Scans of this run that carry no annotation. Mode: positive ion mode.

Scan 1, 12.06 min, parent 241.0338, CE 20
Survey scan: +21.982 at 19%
120.011;100
151.982;70
74.023;67
122.026;41
74.006;28
241.030;22
153.997;8
195.022;7

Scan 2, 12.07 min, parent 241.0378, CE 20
120.011;100
74.024;88
151.982;76
122.026;50
74.006;30
195.025;8
153.998;7
153.977;7

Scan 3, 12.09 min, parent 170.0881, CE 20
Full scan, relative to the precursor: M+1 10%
124.086;100
96.069;52
109.076;35
170.091;29
83.061;29
97.075;13

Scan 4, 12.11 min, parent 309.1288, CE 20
156.075;100
110.072;44

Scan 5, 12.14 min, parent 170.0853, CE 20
124.086;100
96.069;57
109.076;32
83.061;17
97.076;14

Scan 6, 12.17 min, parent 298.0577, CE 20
177.031;100
130.049;91
122.027;60

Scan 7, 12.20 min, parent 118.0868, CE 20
118.085;100

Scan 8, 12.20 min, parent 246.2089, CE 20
246.206;100

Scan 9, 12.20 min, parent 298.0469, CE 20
177.030;100
130.048;65
122.025;63

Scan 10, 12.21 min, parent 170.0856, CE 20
124.086;100
96.069;75
109.076;37
83.060;21
97.076;18

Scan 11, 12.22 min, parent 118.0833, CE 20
118.086;100

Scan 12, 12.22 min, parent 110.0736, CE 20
83.060;100
82.053;82
110.071;76

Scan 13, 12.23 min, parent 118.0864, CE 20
118.086;100

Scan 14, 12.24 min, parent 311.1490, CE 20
156.074;100
110.071;31

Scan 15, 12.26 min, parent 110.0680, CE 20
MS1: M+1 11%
82.053;100
110.071;77
83.061;74

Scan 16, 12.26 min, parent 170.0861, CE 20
124.086;100
96.069;67
170.090;51
109.076;28
83.060;18
95.061;17
126.102;16

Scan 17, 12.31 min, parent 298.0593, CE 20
177.031;100
130.049;77
131.044;46
122.026;30

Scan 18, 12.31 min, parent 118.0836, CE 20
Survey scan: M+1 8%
118.085;100

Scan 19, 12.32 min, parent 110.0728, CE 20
83.061;100
110.071;87
82.052;82

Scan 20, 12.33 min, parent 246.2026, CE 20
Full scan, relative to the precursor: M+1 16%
246.206;100
88.077;34
81.071;21

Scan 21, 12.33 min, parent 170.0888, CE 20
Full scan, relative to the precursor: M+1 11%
124.086;100
96.068;91
109.076;42
170.090;39
95.061;29
83.060;24

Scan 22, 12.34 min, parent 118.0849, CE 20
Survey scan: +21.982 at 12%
118.086;100

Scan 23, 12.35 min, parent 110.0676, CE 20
82.053;100
83.061;73

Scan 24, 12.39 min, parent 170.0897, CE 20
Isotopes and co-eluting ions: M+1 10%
96.068;100
124.086;76
170.090;49
109.076;28
83.061;23
95.060;19
97.076;14

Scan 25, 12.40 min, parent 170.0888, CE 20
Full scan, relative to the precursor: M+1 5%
96.069;100
124.086;89
170.091;59
109.076;43
95.060;32
126.102;26
97.077;22

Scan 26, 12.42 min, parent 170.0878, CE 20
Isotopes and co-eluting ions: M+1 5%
124.086;100
96.068;87
170.092;44
109.076;43
95.060;25
97.077;23
83.060;21

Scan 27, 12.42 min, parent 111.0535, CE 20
83.061;100
82.052;88
111.055;60

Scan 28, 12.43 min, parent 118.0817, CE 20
118.086;100

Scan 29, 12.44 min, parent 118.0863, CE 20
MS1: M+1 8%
118.086;100

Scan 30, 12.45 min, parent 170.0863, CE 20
96.068;100
124.086;79
170.090;45
109.076;34
95.061;20
97.075;19
83.060;19
68.050;16
126.101;15

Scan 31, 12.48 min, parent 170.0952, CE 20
96.068;100
124.086;89
109.076;55
95.061;36
83.061;23
126.102;18
97.076;16

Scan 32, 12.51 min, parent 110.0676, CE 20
82.053;100
81.045;58
83.060;54

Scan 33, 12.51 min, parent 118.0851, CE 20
118.086;100

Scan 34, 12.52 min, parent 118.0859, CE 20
118.086;100

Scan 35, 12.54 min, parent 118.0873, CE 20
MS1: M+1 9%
118.086;100

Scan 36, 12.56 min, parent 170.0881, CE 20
96.068;100
124.086;85
170.090;61
109.076;59
95.061;32
83.061;25
97.075;24

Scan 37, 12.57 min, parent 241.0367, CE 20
120.011;100
74.024;86
151.981;56
74.006;50

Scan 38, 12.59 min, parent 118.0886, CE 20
118.086;100

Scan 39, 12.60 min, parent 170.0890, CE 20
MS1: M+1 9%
96.068;100
124.086;67
170.091;45
109.076;45
95.061;38
126.101;24
97.076;18
83.060;16
68.050;14

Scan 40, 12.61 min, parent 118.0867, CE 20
118.086;100

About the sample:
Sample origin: Homo sapiens
Instrument: Bruker Impact II QqTOF
Material: serum
Method: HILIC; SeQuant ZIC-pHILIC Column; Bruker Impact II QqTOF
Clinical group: compensated NAFLD-related cirrhosis
This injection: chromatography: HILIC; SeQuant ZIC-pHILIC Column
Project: Cirrhosis-related metabolomics study
Repository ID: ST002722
